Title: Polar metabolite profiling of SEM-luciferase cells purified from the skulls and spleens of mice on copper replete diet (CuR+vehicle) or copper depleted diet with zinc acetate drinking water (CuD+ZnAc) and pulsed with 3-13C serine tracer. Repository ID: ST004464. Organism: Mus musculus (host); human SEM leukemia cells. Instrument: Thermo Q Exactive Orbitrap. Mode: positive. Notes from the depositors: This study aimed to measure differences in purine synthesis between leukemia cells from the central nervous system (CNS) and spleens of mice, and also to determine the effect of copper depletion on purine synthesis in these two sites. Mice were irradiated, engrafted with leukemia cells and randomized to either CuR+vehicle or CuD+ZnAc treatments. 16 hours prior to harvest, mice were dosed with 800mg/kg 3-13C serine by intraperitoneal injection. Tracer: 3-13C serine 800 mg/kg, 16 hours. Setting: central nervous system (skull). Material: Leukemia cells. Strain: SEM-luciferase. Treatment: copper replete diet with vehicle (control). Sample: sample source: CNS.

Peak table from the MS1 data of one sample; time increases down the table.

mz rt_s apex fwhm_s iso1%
300.278 150 2.5e5 21 -
614.449 150 2.1e5 8 -
442.011 151 1.1e6 8 -
475.044 151 5.7e5 17 -
144.065 151 4.0e5 34 -
192.068 151 3.2e5 11 -
795.540 151 2.3e5 7 -
170.117 152 7.9e5 29 -
428.359 152 5.3e5 49 -
369.219 152 3.8e5 9 -
558.314 152 3.4e5 16 -
443.279 152 3.2e5 18 -
716.488 152 3.1e5 17 -
505.381 152 3.1e5 5 -
297.123 152 2.9e5 31 -
335.265 152 2.8e5 9 -
450.326 152 2.5e5 14 -
175.147 152 2.5e5 95 -
233.181 152 2.5e5 10 -
370.312 152 2.5e5 22 -
87.287 152 2.2e5 7 -
784.458 152 2.1e5 13 -
168.122 153 1.4e6 13 -
218.208 153 6.4e5 22 -
253.122 153 6.2e5 22 -
196.153 153 6.1e5 11 -
298.174 153 4.2e5 23 -
270.147 153 4.1e5 21 -
89.059 153 3.9e5 34 -
237.101 153 3.5e5 20 -
193.001 153 3.4e5 49 -
184.180 153 2.5e5 38 -
312.177 153 2.3e5 7 -
734.420 153 2.1e5 5 -
602.339 154 2.8e5 16 -
326.994 154 2.5e5 10 -
173.077 156 3.9e5 10 -
156.101 156 2.2e5 17 -
298.085 157 1.0e6 22 -
188.127 157 3.7e5 21 -
281.130 157 3.4e5 72 -
514.288 157 3.0e5 10 -
446.270 158 2.9e5 7 -
350.289 158 2.5e5 23 -
250.982 158 2.2e5 11 -
737.401 158 2.2e5 8 -
371.307 158 2.2e5 8 -
126.102 159 6.3e5 3 -
100.075 159 3.9e5 13 -
534.314 159 2.9e5 14 -
443.247 159 2.6e5 9 -
368.260 159 2.2e5 10 -
208.152 160 7.1e5 13 -
304.200 160 4.4e5 30 -
395.377 160 3.4e5 32 -
192.137 160 3.1e5 13 -
186.112 160 1.9e5 20 -
440.917 161 1.4e6 23 18
459.041 161 7.6e5 14 28
504.857 161 4.8e5 15 -
649.227 161 3.3e5 8 -
256.221 161 2.6e5 60 -
194.117 161 2.6e5 25 -
103.131 161 2.3e5 9 -
517.087 161 2.2e5 6 -
294.106 161 2.2e5 14 -
84.395 161 1.9e5 17 -
134.081 162 3.5e5 13 -
148.042 162 3.5e5 20 -
155.106 162 2.2e5 15 -
112.086 164 1.0e6 14 -
171.112 164 8.4e5 73 -
478.283 164 3.3e5 9 -
522.304 164 2.9e5 14 -
344.263 164 2.8e5 13 -
266.165 164 2.7e5 17 -
434.260 164 2.2e5 8 -
125.082 165 3.5e5 9 -
254.153 165 3.4e5 18 -
110.071 165 2.9e5 19 -
155.081 165 2.7e5 23 -
390.239 165 2.3e5 6 -
847.222 166 2.8e5 25 -
456.254 166 2.5e5 8 -
752.484 166 2.4e5 36 -
438.195 166 2.1e5 20 -
488.859 167 5.2e5 13 -
429.227 167 3.3e5 14 -
372.240 167 3.1e5 11 -
910.821 168 4.6e5 14 -
239.134 168 3.0e5 141 -
203.061 168 2.7e5 20 -
458.280 168 2.3e5 15 -
723.478 168 2.2e5 18 -
216.156 168 1.7e5 8 -
170.092 169 1.1e6 13 -
153.065 169 9.8e5 13 -
900.831 169 8.2e5 10 29
244.148 169 4.6e5 19 -
816.609 169 3.1e5 30 -
